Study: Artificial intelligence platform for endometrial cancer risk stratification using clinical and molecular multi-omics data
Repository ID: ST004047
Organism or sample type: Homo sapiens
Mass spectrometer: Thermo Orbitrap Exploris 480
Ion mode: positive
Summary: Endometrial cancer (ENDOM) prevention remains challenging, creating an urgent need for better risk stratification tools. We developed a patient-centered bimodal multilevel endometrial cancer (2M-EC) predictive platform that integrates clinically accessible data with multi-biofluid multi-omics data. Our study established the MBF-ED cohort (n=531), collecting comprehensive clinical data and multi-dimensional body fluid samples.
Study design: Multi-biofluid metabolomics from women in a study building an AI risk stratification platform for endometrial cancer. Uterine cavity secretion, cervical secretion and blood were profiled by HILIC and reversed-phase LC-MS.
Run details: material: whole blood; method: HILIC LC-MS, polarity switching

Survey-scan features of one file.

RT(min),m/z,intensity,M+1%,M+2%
6.02,416.761,6.2e5,-,-
6.02,690.722,5.2e5,-,-
6.02,735.678,5.2e5,-,-
6.02,756.185,5.2e5,-,-
6.03,624.750,5.9e6,11,52
6.03,854.660,3.4e6,57,27
6.03,808.671,2.8e6,-,-
6.03,764.664,2.3e6,-,-
6.03,572.781,1.9e6,-,-
6.03,430.794,1.9e6,-,-
6.03,884.680,1.8e6,48,-
6.03,807.673,1.6e6,-,-
6.03,860.639,1.5e6,-,-
6.03,894.594,1.4e6,85,40
6.03,710.694,1.3e6,-,-
6.03,873.630,1.3e6,-,-
6.03,687.727,1.1e6,-,-
6.03,855.160,1.1e6,61,-
6.03,951.639,1.1e6,-,-
6.03,1138.540,1.0e6,-,-
6.03,960.616,1.0e6,-,-
6.03,658.706,9.7e5,-,-
6.03,318.878,9.1e5,-,-
6.03,234.932,8.5e5,-,-
6.03,971.608,7.6e5,-,-
6.03,390.859,6.7e5,-,-
6.03,924.117,6.5e5,-,-
6.03,964.548,6.5e5,-,-
6.03,826.139,6.4e5,-,-
6.03,806.173,6.0e5,82,-
6.03,84.971,5.6e5,-,-
6.03,472.785,5.3e5,-,-
6.03,973.106,5.2e5,-,-
6.04,96.928,6.1e6,-,-
6.04,180.872,5.4e6,-,-
6.04,1002.625,4.6e6,31,41
6.04,194.905,3.5e6,-,-
6.04,874.628,2.5e6,53,51
6.04,1042.560,2.3e6,40,55
6.04,883.683,1.9e6,-,-
6.04,1102.599,1.9e6,-,-
6.04,952.639,1.5e6,-,-
6.04,920.681,1.4e6,-,-
6.04,316.920,1.4e6,-,-
6.04,775.651,1.4e6,-,-
6.04,1022.592,1.3e6,70,35
6.04,882.683,1.3e6,-,-
6.04,922.619,8.7e5,-,-
6.04,1070.581,8.5e5,78,96
6.04,770.733,7.1e5,-,-
6.04,757.184,6.1e5,-,-
6.05,962.690,5.9e6,35,41
6.05,584.814,5.1e6,14,60
6.05,904.648,4.5e6,32,41
6.05,1000.626,3.8e6,61,-
6.05,1098.604,3.7e6,39,104
6.05,670.759,2.8e6,-,-
6.05,918.681,2.1e6,-,-
6.05,785.704,2.1e6,69,42
6.05,736.716,2.0e6,-,-
6.05,853.662,1.3e6,-,-
6.05,981.659,1.3e6,67,53
6.05,1196.580,1.2e6,-,-
6.05,1198.578,1.2e6,-,-
6.05,813.727,1.2e6,-,-
6.05,980.661,1.1e6,-,-
6.05,474.803,1.0e6,-,-
6.05,140.936,1.0e6,-,-
6.05,1051.613,9.3e5,-,-
6.05,610.852,8.8e5,-,-
6.05,677.675,8.4e5,-,-
6.05,715.751,8.0e5,66,-
6.05,74.085,7.8e5,-,-
6.05,1010.680,7.6e5,-,-
6.05,911.704,7.2e5,-,-
6.05,903.151,6.9e5,-,-
6.05,984.654,6.8e5,-,-
6.05,953.139,6.5e5,88,-
6.05,1079.634,6.5e5,-,-
6.05,1058.596,6.2e5,-,-
6.06,630.823,5.8e6,17,12
6.06,432.869,4.6e6,11,29
6.06,866.712,2.7e6,27,15
6.06,834.694,2.3e6,-,-
6.06,932.672,2.0e6,-,-
6.06,933.671,2.0e6,47,-
6.06,737.718,1.9e6,41,-
6.06,1031.650,1.8e6,41,38
6.06,1156.645,1.7e6,40,-
6.06,431.874,1.4e6,-,-
6.06,166.951,1.4e6,-,-
6.06,1059.670,1.3e6,-,-
6.06,772.195,1.0e6,-,-
6.06,933.171,9.7e5,-,-
6.06,326.031,9.5e5,-,-
6.06,1016.654,8.7e5,-,-
6.06,274.853,8.4e5,-,-
6.06,612.810,7.3e5,-,-
6.06,365.984,7.2e5,-,-
6.06,288.075,6.3e5,-,-
6.06,234.902,5.8e5,-,-
6.06,362.905,5.2e5,-,-
6.07,793.764,4.0e6,25,69
6.07,363.986,3.9e6,-,-
6.07,824.778,3.4e6,-,-
6.07,991.716,2.1e6,26,43
6.07,931.674,1.8e6,-,-
6.07,637.745,1.5e6,-,-
6.07,1029.652,1.5e6,62,-
6.07,84.911,1.4e6,-,-
6.07,849.206,1.4e6,66,-
6.07,918.162,1.2e6,-,-
6.07,826.777,1.2e6,-,-
6.07,912.703,1.1e6,-,-
6.07,927.217,1.1e6,-,-
6.07,821.184,1.0e6,-,-
6.07,561.872,1.0e6,-,-
6.07,771.196,9.8e5,-,-
6.07,780.251,8.5e5,69,-
6.07,967.151,7.9e5,-,-
6.07,1118.712,7.8e5,-,-
6.07,797.758,7.5e5,-,-
6.07,588.811,7.1e5,-,-
6.07,595.735,6.1e5,-,-
6.07,305.900,5.8e5,-,-
6.07,1069.586,5.6e5,-,-
6.07,876.127,5.5e5,-,-
6.07,965.689,5.4e5,-,-
6.09,167.965,5.6e6,-,-
6.09,695.787,4.6e6,25,58
6.09,920.756,3.7e6,-,-
6.09,835.695,2.8e6,39,32
6.09,891.741,2.8e6,37,85
6.09,768.737,2.8e6,-,-
6.09,922.755,2.6e6,-,-
6.09,735.720,2.1e6,-,-
6.09,1158.645,2.1e6,33,39
6.09,659.849,1.9e6,-,-
6.09,1018.734,1.8e6,-,-
6.09,613.841,1.8e6,-,-
6.09,989.719,1.8e6,40,-
6.09,221.933,1.8e6,-,-
6.09,753.828,1.7e6,-,-
6.09,1020.733,1.7e6,-,-
6.09,851.805,1.7e6,-,-
6.09,1087.696,1.3e6,-,-
6.09,924.754,1.3e6,-,-
6.09,1089.692,1.3e6,-,-
6.09,800.218,1.2e6,71,-
6.09,755.827,1.2e6,-,-
6.09,949.782,1.2e6,-,-
6.09,501.831,1.2e6,-,-
6.09,1129.627,1.2e6,60,-
6.09,1127.629,1.1e6,-,-
6.09,895.738,1.1e6,-,-
6.09,799.219,1.0e6,-,-
6.09,951.782,9.5e5,-,-
6.09,1050.614,9.0e5,-,-
6.09,321.908,8.6e5,-,-
6.09,722.208,8.3e5,-,-
6.09,820.185,8.3e5,-,-
6.09,750.230,8.0e5,-,-
6.09,997.171,7.8e5,-,-
6.09,1047.760,7.3e5,-,-
6.09,1066.129,7.2e5,-,-
6.09,868.175,6.5e5,-,-
6.09,588.899,6.2e5,-,-
6.09,793.688,6.0e5,-,-
6.09,291.887,5.8e5,-,-
6.09,938.126,5.6e5,-,-
6.09,1052.113,5.3e5,-,-
6.09,601.807,5.2e5,-,-
6.09,72.873,5.1e5,-,-
6.10,822.779,5.1e6,-,-
6.10,726.801,4.1e6,-,-
6.10,532.845,4.0e6,-,-
6.10,1058.668,3.8e6,-,-
6.10,1060.667,3.6e6,30,42
6.10,833.698,3.3e6,-,-
6.10,459.898,3.2e6,-,-
6.10,961.694,2.3e6,-,-
6.10,515.864,2.2e6,-,-
6.10,499.833,2.1e6,-,-
6.10,599.809,1.7e6,-,-
6.10,865.714,1.6e6,-,-
6.10,176.886,1.5e6,-,-
6.10,388.861,1.5e6,-,-
6.10,814.726,1.4e6,69,48
6.10,848.206,1.4e6,-,-
6.10,853.804,1.4e6,-,-
6.10,913.702,1.3e6,-,-
6.10,898.195,1.3e6,-,-
6.10,869.173,1.3e6,72,43
6.10,728.799,1.2e6,-,-
6.10,136.933,1.0e6,-,-
6.10,878.227,1.0e6,-,-
6.10,751.754,9.9e5,-,-
6.10,879.226,9.6e5,-,-
6.10,1011.680,9.1e5,-,-
6.10,954.635,9.0e5,-,-
